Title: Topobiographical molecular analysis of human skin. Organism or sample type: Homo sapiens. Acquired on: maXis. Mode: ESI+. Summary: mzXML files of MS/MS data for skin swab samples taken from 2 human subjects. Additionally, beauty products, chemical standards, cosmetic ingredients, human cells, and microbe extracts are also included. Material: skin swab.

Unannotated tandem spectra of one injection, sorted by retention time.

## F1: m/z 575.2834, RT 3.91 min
m/z|RA %
111.042|9
142.080|9
158.105|10
189.166|10
228.168|15
233.135|9
261.112|33
335.184|15
337.106|100
338.108|31
365.135|25
365.717|10
449.079|9
575.288|9

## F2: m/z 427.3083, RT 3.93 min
m/z|RA %
105.033|100
127.106|72
181.000|69
209.119|86
226.091|69
233.117|69
237.117|94
245.074|75
265.156|69
267.157|92
309.226|78
377.232|72
397.664|81
425.207|83

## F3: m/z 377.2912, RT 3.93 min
m/z|RA %
95.085|14
105.065|10
125.096|25
181.118|11
194.120|10
199.129|13
207.116|10
215.127|9
217.144|56
322.171|10
359.244|100
360.243|30
375.175|11
375.269|11

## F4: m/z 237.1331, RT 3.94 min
m/z|RA %
105.033|60
121.053|15
136.050|13
161.102|14
163.076|100
164.074|19
175.076|14
201.035|13
210.097|14
214.157|14
217.158|13
219.144|18
220.132|23
235.088|15

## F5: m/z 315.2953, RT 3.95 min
m/z|RA %
93.068|8
95.084|13
105.034|47
106.040|12
146.104|8
149.059|100
151.077|9
169.103|9
212.201|100
213.204|21
222.124|9
296.145|9
297.168|11
313.162|21

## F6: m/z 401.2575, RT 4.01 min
m/z|RA %
111.079|31
125.097|35
157.085|73
167.077|32
171.101|57
175.096|41
213.110|100
227.130|94
228.132|35
229.090|61
245.138|39
367.228|31
383.204|48
385.187|31

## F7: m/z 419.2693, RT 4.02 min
m/z|RA %
157.086|17
213.110|59
227.127|70
228.131|14
231.123|97
232.125|19
245.139|100
261.111|17
383.208|46
384.214|15
401.217|96
402.219|25
403.222|13
417.226|12

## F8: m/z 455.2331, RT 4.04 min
m/z|RA %
105.071|29
125.056|33
155.070|30
160.991|34
165.097|33
166.058|28
211.104|28
252.124|45
261.113|100
301.104|33
316.140|28
326.127|28
334.147|37
453.204|57

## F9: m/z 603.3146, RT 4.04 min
m/z|RA %
106.081|4
117.069|4
163.069|4
181.051|4
196.115|4
201.140|5
227.166|4
261.109|22
262.119|7
365.135|100
366.139|26
397.240|4
521.325|4
601.218|5

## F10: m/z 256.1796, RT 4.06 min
m/z|RA %
105.034|22
117.091|11
163.076|100
164.078|11
197.082|3
239.128|6

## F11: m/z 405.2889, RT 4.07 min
m/z|RA %
125.096|8
171.100|26
189.113|12
199.130|5
217.144|60
218.146|8
227.127|30
228.132|4
245.138|100
246.141|14
313.204|4
369.224|30
387.238|91
388.242|24

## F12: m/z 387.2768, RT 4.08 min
m/z|RA %
125.096|58
135.084|24
171.101|100
189.112|47
194.090|26
197.082|24
199.133|38
227.127|64
235.096|34
266.085|31
268.131|27
351.187|33
369.229|40
385.284|46

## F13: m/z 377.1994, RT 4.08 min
m/z|RA %
145.068|12
160.991|12
178.999|5
183.098|5
197.010|7
197.080|7
201.004|4
258.101|100
259.105|9
277.074|5
295.083|10
295.191|8
359.214|5
359.261|6

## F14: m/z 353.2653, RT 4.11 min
m/z|RA %
95.050|20
106.074|19
121.101|19
155.057|18
158.100|18
195.102|30
196.092|21
234.120|25
259.203|19
262.095|19
291.123|27
317.212|20
336.244|20
351.213|100

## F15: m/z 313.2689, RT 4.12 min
m/z|RA %
105.032|30
127.078|13
133.100|12
135.113|9
147.117|9
149.059|100
149.132|12
150.065|10
155.071|10
155.108|22
163.150|18
275.203|15
277.219|26
295.227|30

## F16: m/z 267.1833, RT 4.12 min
m/z|RA %
129.023|49
139.119|49
155.112|47
168.997|51
197.087|49
199.130|42
207.143|80
209.115|42
214.095|44
215.022|42
243.094|47
247.088|56
247.113|44
265.141|100

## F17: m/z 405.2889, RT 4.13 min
m/z|RA %
125.096|4
171.102|9
189.113|5
199.133|3
217.143|22
227.128|19
245.138|34
246.142|5
369.226|29
370.233|5
387.238|100
388.241|30
389.242|5

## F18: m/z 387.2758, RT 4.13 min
m/z|RA %
107.089|45
153.058|39
159.084|45
171.102|84
189.112|88
227.125|47
245.127|55
293.212|62
335.100|45
351.223|41
357.131|45
369.222|53
385.221|100
385.252|76

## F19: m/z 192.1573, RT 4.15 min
m/z|RA %
91.054|20
93.073|17
101.079|8
103.053|9
105.033|21
107.051|8
107.089|13
119.049|100
119.086|12
120.053|21
135.116|17
138.133|8
161.056|9
170.084|12

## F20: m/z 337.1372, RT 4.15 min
m/z|RA %
121.100|40
123.039|52
139.006|48
149.094|42
179.010|60
199.080|48
208.104|54
215.068|44
247.159|42
267.947|62
279.144|48
285.079|54
334.099|44
335.181|100

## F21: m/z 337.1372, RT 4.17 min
m/z|RA %
110.109|35
121.040|32
121.099|32
142.075|32
179.107|32
181.119|39
187.093|32
236.159|34
249.145|42
273.180|32
319.186|59
328.155|37
335.182|62
335.221|100

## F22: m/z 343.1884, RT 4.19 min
m/z|RA %
105.033|46
105.069|11
123.041|8
125.098|8
133.054|6
133.109|7
141.089|6
163.075|100
164.076|26
196.087|7
219.135|7
230.091|7
326.238|10
341.196|9

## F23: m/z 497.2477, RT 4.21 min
m/z|RA %
111.078|10
145.053|6
181.124|6
191.104|8
259.094|20
261.110|100
262.116|26
263.113|10
333.188|7
337.102|7
374.699|7
437.177|17
469.243|6
495.219|13

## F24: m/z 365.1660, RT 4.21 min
m/z|RA %
102.103|42
107.084|48
118.947|40
149.133|52
173.051|46
183.063|40
191.071|46
209.135|48
233.181|40
248.142|46
263.049|44
282.125|44
309.241|54
363.171|100

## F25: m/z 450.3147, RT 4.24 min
m/z|RA %
97.101|5
125.092|4
126.099|5
141.093|5
171.103|5
227.128|52
228.131|13
233.105|5
245.138|100
246.141|20
397.224|22
398.222|6
415.232|44
416.236|9

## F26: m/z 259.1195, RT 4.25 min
m/z|RA %
97.104|51
105.032|69
109.102|100
149.056|47
150.072|53
164.077|98
171.024|51
176.030|53
183.144|60
184.097|56
187.153|60
191.074|62
194.120|51
253.061|67

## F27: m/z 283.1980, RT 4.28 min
m/z|RA %
105.070|4
107.049|100
108.052|8
133.063|8
145.065|4
147.081|6
189.128|19
190.134|4

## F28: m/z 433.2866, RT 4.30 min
m/z|RA %
125.094|7
171.103|11
189.112|7
227.128|100
228.132|13
245.138|64
246.142|9
397.222|43
398.223|8
415.234|92
416.235|19
417.241|5

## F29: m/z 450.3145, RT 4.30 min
m/z|RA %
125.096|12
171.100|6
189.114|7
209.048|6
227.127|82
228.133|9
245.138|60
246.139|11
351.206|5
397.222|33
398.222|12
415.232|100
416.233|24
417.245|5

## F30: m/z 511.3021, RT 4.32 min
m/z|RA %
127.003|55
161.097|64
163.112|89
166.094|60
181.091|55
237.103|62
261.103|56
345.197|78
363.202|100
364.205|80
459.219|56
495.300|58
508.240|80
509.300|58

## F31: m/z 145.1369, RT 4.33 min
m/z|RA %
97.108|10
103.035|8
103.075|100
109.102|32
115.075|25
117.064|9
117.091|71
118.096|9
125.101|11
125.985|9
127.048|8
127.079|8
127.110|18
138.056|10

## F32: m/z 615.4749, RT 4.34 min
m/z|RA %
183.070|48
201.079|41
219.089|34
237.100|45
319.126|21
327.185|37
345.192|45
363.202|100
364.206|22
377.217|13
381.220|20
471.302|16
489.311|34
490.308|16

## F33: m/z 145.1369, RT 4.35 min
m/z|RA %
97.104|19
103.075|100
104.010|27
107.086|14
109.101|96
110.101|14
115.074|38
116.082|28
117.069|14
117.089|84
118.093|29
125.096|16
127.113|15

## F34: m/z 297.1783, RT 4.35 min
m/z|RA %
95.085|8
107.049|100
108.054|14
133.065|14
135.117|10
141.020|6
145.126|7
189.122|6
209.122|6
246.070|6
277.219|10
277.723|6
290.228|7
295.188|6

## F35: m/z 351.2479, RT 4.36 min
m/z|RA %
122.037|29
137.060|29
143.082|30
183.100|78
197.007|30
207.100|33
211.098|49
214.095|29
223.085|32
300.124|29
301.131|30
314.219|29
333.210|49
349.201|100

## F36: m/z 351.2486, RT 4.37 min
m/z|RA %
121.101|27
135.045|23
135.119|22
147.079|24
207.067|27
207.101|27
211.069|22
216.119|27
227.199|23
247.081|39
268.117|24
269.179|22
315.193|24
349.193|100

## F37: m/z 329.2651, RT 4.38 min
m/z|RA %
105.033|37
133.101|13
149.060|100
149.096|12
155.108|13
186.143|7
222.103|7
223.137|8
270.273|9
275.199|11
291.198|10
293.210|32
295.227|10
311.217|10

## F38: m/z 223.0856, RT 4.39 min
m/z|RA %
119.082|15
135.079|19
163.074|11
166.058|9
188.991|9
191.002|10
196.976|11
198.982|9
199.068|9
207.033|100
208.034|17
209.010|28
214.984|11
219.094|9

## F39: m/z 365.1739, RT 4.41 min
m/z|RA %
125.061|71
167.069|89
171.096|51
180.137|58
229.076|51
243.103|100
246.120|62
275.202|67
288.095|56
289.179|53
294.174|60
324.137|67
327.234|51
363.207|76

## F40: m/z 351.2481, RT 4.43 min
m/z|RA %
123.079|39
147.115|41
157.077|46
163.076|73
181.126|39
183.074|44
193.127|58
199.131|42
214.154|47
216.096|51
247.097|39
261.121|42
289.186|39
349.197|100

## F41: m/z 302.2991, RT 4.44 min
m/z|RA %
113.060|11
123.079|5
137.058|5
183.175|6
234.223|5
236.237|22
237.238|7
248.239|5
249.221|5
261.109|5
266.247|100
267.249|24
268.251|5
284.255|9

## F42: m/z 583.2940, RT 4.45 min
m/z|RA %
117.075|36
124.084|32
143.083|100
146.092|39
168.104|32
173.129|32
227.055|42
267.157|46
309.172|32
345.165|38
365.132|32
410.184|34
581.303|50
581.365|49

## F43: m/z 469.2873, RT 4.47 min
m/z|RA %
137.053|44
151.109|46
182.133|50
185.117|56
187.131|52
207.176|46
226.118|48
238.098|48
255.122|48
261.108|100
431.251|58
433.255|75
467.226|85
467.249|73

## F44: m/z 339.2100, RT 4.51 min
m/z|RA %
95.045|5
121.099|5
139.039|4
141.070|4
151.075|5
153.093|4
254.103|5
257.251|4
287.204|9
302.222|5
307.189|5
337.105|100
337.163|8
337.208|7

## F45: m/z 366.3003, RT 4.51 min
m/z|RA %
93.066|30
95.087|40
99.092|31
123.044|31
189.100|30
210.122|53
221.147|30
265.120|34
275.199|42
280.159|34
286.131|36
320.229|32
341.235|35
348.249|100

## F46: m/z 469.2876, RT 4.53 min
m/z|RA %
91.053|29
154.088|26
183.098|31
204.145|26
233.081|58
261.109|100
262.119|48
295.236|29
300.131|28
303.132|27
383.160|43
431.263|27
467.255|36
467.296|31

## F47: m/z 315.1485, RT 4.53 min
m/z|RA %
105.034|47
119.083|9
125.094|10
131.091|7
149.060|100
150.064|33
153.054|7
185.054|7
193.144|9
207.113|13
261.192|7
263.200|13
279.194|18
280.268|8

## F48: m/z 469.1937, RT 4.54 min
m/z|RA %
179.148|37
207.139|34
261.110|59
275.210|40
277.082|34
281.168|33
306.154|52
348.116|39
348.650|33
417.325|47
433.259|37
453.237|37
466.254|34
467.264|100

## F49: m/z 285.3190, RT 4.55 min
m/z|RA %
103.053|21
121.099|27
129.093|23
139.109|19
181.128|20
193.014|19
209.106|23
215.092|19
237.190|23
239.010|18
240.231|100
241.092|26
241.237|36
253.181|19

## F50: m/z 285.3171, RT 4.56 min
m/z|RA %
106.086|37
109.102|23
113.065|21
129.047|18
139.105|19
149.130|20
153.123|18
159.082|23
173.087|20
193.133|21
195.133|20
226.154|20
240.233|100
243.230|25

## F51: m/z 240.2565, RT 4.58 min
m/z|RA %
105.034|46
105.067|7
106.036|18
125.050|7
133.040|8
135.114|7
139.109|8
163.075|100
164.078|14
165.165|7
183.173|10
209.115|8
227.067|8
233.108|8

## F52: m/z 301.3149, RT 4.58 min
m/z|RA %
113.059|9
121.099|21
122.106|10
144.090|12
145.034|10
164.917|9
185.083|10
214.098|10
240.233|100
241.236|25
254.254|13
281.154|10
290.120|9
299.182|57

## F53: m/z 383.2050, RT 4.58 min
m/z|RA %
105.071|46
115.027|27
121.100|25
179.107|40
180.113|24
241.148|28
263.128|33
263.159|26
280.125|28
323.143|100
353.174|27
365.232|36
381.182|45
381.216|25

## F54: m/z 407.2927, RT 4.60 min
m/z|RA %
105.069|57
109.067|35
121.040|75
121.106|32
125.094|32
139.050|100
149.131|86
153.056|38
185.110|39
239.173|34
266.306|35
275.145|48
359.146|35
369.392|34

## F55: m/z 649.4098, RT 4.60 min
m/z|RA %
129.066|18
155.112|12
227.131|19
261.105|16
306.183|16
337.104|100
338.114|15
369.224|13
405.226|16
459.267|12
480.199|14
631.326|13
631.371|15
647.335|13

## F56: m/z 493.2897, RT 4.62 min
m/z|RA %
125.096|49
135.089|45
172.124|43
251.158|43
256.110|47
267.156|60
279.118|60
283.175|45
292.138|51
305.135|62
309.109|49
311.083|45
357.712|47
491.293|100

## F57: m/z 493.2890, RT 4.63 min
m/z|RA %
101.059|46
109.060|45
125.099|43
143.107|59
177.123|45
181.131|45
225.115|46
261.108|100
273.088|52
324.667|45
337.207|45
455.250|46
477.333|66
491.257|91

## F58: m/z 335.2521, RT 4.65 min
m/z|RA %
105.033|55
149.062|82
150.065|100
167.103|46
179.111|25
182.996|25
183.104|25
279.188|28
304.141|27
305.178|26
316.276|26
317.206|33
333.201|25
333.321|31

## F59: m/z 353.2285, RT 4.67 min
m/z|RA %
134.109|49
175.150|51
190.111|45
195.102|71
196.131|45
213.169|47
222.128|44
239.062|45
243.221|47
261.220|55
289.193|42
333.203|44
351.174|55
351.216|100

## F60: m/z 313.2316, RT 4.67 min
m/z|RA %
95.048|6
105.034|48
106.036|12
123.083|10
125.094|9
149.060|100
150.063|13
171.101|28
189.116|12
190.119|8
277.177|8
277.216|8
279.193|12
280.262|16

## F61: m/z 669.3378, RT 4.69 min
m/z|RA %
123.079|90
141.068|82
223.129|69
227.124|71
227.145|76
294.185|63
337.103|67
353.197|100
383.986|63
449.517|65
607.303|69
667.286|65
667.348|94
667.410|90

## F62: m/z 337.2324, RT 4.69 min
m/z|RA %
109.096|19
113.031|19
116.999|18
151.041|19
167.103|20
171.139|19
209.081|18
252.148|24
261.111|19
282.186|20
319.222|26
321.203|22
335.182|58
335.217|100

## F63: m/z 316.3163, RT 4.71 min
m/z|RA %
95.086|3
105.033|5
149.060|40
150.061|6
197.188|3
214.215|4
248.237|5
250.252|18
263.239|6
280.264|100
281.266|20
282.268|3
298.272|9
299.277|3

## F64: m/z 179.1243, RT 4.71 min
m/z|RA %
91.056|43
103.052|46
105.071|36
109.102|34
118.076|34
123.043|62
137.056|36
138.005|44
150.016|39
160.998|48
161.095|100
162.097|43
171.066|36
175.026|38

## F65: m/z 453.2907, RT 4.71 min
m/z|RA %
136.089|60
161.104|71
205.126|57
209.122|64
246.145|60
285.141|62
292.234|62
314.179|60
331.151|64
368.193|62
420.232|86
435.124|60
451.180|67
451.258|100

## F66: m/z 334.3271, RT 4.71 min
m/z|RA %
105.034|48
113.060|11
123.121|12
149.060|100
150.062|14
151.038|13
193.075|12
204.173|12
221.099|12
256.117|12
268.270|12
280.268|13
309.070|12
316.283|31

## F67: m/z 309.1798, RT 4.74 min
m/z|RA %
147.046|68
147.080|56
162.067|95
185.096|56
189.088|44
191.105|49
216.118|49
235.075|88
236.083|44
249.089|61
249.127|77
267.099|100
268.101|52
289.180|48

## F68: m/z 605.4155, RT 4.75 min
m/z|RA %
91.057|10
227.136|15
242.155|11
261.107|20
267.157|10
332.274|10
337.243|10
359.186|10
365.135|100
366.140|17
587.310|11
603.285|12
603.345|13
603.368|17

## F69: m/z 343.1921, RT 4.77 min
m/z|RA %
105.033|43
106.040|11
107.047|7
135.075|8
163.075|100
164.074|24
171.108|8
172.071|8
189.095|8
200.131|8
225.150|8
305.129|8
309.202|10
325.198|12

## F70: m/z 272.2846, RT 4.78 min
m/z|RA %
107.082|4
111.044|5
149.061|5
155.112|5
183.176|7
185.146|5
224.238|8
225.240|7
237.185|5
237.227|6
253.049|5
254.208|5
254.248|100
255.250|20

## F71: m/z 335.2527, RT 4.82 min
m/z|RA %
111.117|46
149.059|100
150.064|92
163.112|40
169.119|38
183.144|38
187.118|46
257.194|42
299.187|45
301.148|46
316.283|85
319.186|46
333.165|48
333.204|80

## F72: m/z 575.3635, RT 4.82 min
m/z|RA %
123.117|12
213.113|15
233.081|12
261.109|44
337.105|100
338.107|16
363.178|13
365.141|28
383.213|13
387.201|16
401.211|12
539.282|16
557.297|26
573.300|12

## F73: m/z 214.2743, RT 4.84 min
m/z|RA %
105.035|40
125.092|32
141.124|42
149.136|35
160.996|47
175.068|34
178.999|32
179.111|42
186.868|32
187.112|37
188.210|40
192.090|42
193.094|47
212.200|100

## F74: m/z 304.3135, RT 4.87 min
m/z|RA %
109.102|23
119.084|15
157.082|15
170.098|14
220.107|15
228.072|14
249.070|15
250.259|17
256.264|17
261.122|23
267.201|19
268.263|67
286.273|100
287.273|26

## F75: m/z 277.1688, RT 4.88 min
m/z|RA %
121.100|44
125.059|48
133.102|48
135.047|52
147.012|54
149.053|50
168.076|48
172.084|57
192.145|44
201.164|48
211.203|100
212.212|46
219.099|56
243.215|80

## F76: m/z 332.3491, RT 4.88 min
m/z|RA %
94.068|5
98.984|7
105.034|16
109.102|7
149.060|100
150.061|6
173.119|5
181.123|5
250.088|6
261.222|6
270.278|10
276.272|5
277.212|6
279.233|12

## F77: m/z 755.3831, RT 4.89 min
m/z|RA %
119.086|73
151.114|38
169.101|48
195.119|100
207.116|49
304.279|44
314.061|38
345.169|51
351.176|50
395.181|43
455.209|49
515.221|51
561.346|43
753.411|40

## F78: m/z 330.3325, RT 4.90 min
m/z|RA %
98.983|14
105.034|38
147.118|9
149.059|100
150.062|13
172.092|10
209.063|10
223.092|10
251.202|14
264.267|10
279.236|14
292.264|10
294.281|43
295.279|24

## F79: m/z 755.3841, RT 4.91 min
m/z|RA %
105.070|64
117.071|71
143.083|57
154.077|67
167.088|69
171.115|74
180.101|56
207.113|61
253.160|100
254.155|56
395.183|52
395.218|71
510.280|54
752.416|62

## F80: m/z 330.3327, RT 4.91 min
m/z|RA %
93.055|10
105.032|53
106.077|9
139.074|13
149.060|100
149.094|14
150.061|14
183.098|10
203.104|12
242.109|9
251.200|11
279.228|12
294.278|27
301.124|11

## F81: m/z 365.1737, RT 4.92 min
m/z|RA %
102.055|17
106.074|17
107.085|21
147.115|19
161.095|17
187.153|16
190.108|16
199.091|17
243.097|42
323.175|17
348.254|100
349.260|17
353.146|17
355.196|17

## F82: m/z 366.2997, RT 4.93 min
m/z|RA %
117.068|14
157.064|15
170.080|30
211.112|19
212.126|14
235.137|14
243.098|14
253.964|15
302.125|14
324.144|14
347.213|15
348.256|100
349.263|33
350.258|29

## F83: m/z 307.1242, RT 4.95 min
m/z|RA %
110.105|48
118.051|38
137.059|41
138.070|40
141.093|59
181.122|41
187.100|41
193.119|57
243.181|40
259.091|43
271.048|43
273.184|100
289.181|76
305.172|48

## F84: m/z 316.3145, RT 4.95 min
m/z|RA %
95.085|11
105.035|29
106.038|12
123.017|7
149.060|100
150.066|10
207.179|7
230.112|7
250.250|7
254.248|9
280.264|13
298.273|22
299.274|14
310.162|7

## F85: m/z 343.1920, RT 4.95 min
m/z|RA %
95.052|7
105.034|49
106.038|11
153.091|7
163.076|100
164.079|12
171.099|10
215.057|7
222.123|8
236.111|7
267.120|9
291.188|10
296.142|7
309.206|11

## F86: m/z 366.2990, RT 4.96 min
m/z|RA %
123.118|46
127.043|34
153.098|35
160.041|34
183.103|37
187.145|34
217.120|46
242.151|47
275.195|66
310.186|35
346.230|37
348.252|100
356.689|35
364.186|35

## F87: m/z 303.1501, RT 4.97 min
m/z|RA %
105.032|50
107.091|43
113.056|100
119.088|41
125.099|74
137.097|40
158.115|40
163.073|57
218.106|52
227.146|40
265.208|43
266.180|40
271.068|45
272.169|45

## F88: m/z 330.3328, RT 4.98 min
m/z|RA %
105.034|29
120.066|8
149.059|94
150.062|20
228.232|10
264.268|9
275.194|8
292.267|8
293.209|13
294.278|100
295.191|12
295.282|39
311.204|8
312.292|10

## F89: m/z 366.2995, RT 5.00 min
m/z|RA %
109.029|11
118.047|11
125.096|12
147.055|11
161.092|11
183.098|12
201.161|12
209.080|13
252.050|11
253.175|15
303.191|11
348.253|100
349.254|25
364.185|19

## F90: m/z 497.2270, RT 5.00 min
m/z|RA %
108.892|17
139.081|17
149.056|26
200.102|17
215.065|15
227.064|15
259.096|19
261.108|100
262.107|32
274.147|18
343.159|16
404.217|15
479.282|19
495.306|23

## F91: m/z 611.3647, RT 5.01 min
m/z|RA %
97.067|70
106.068|68
166.135|70
191.088|73
215.176|68
267.160|90
335.078|68
351.218|70
399.264|68
467.255|85
561.387|80
593.346|88
608.363|98
609.334|100
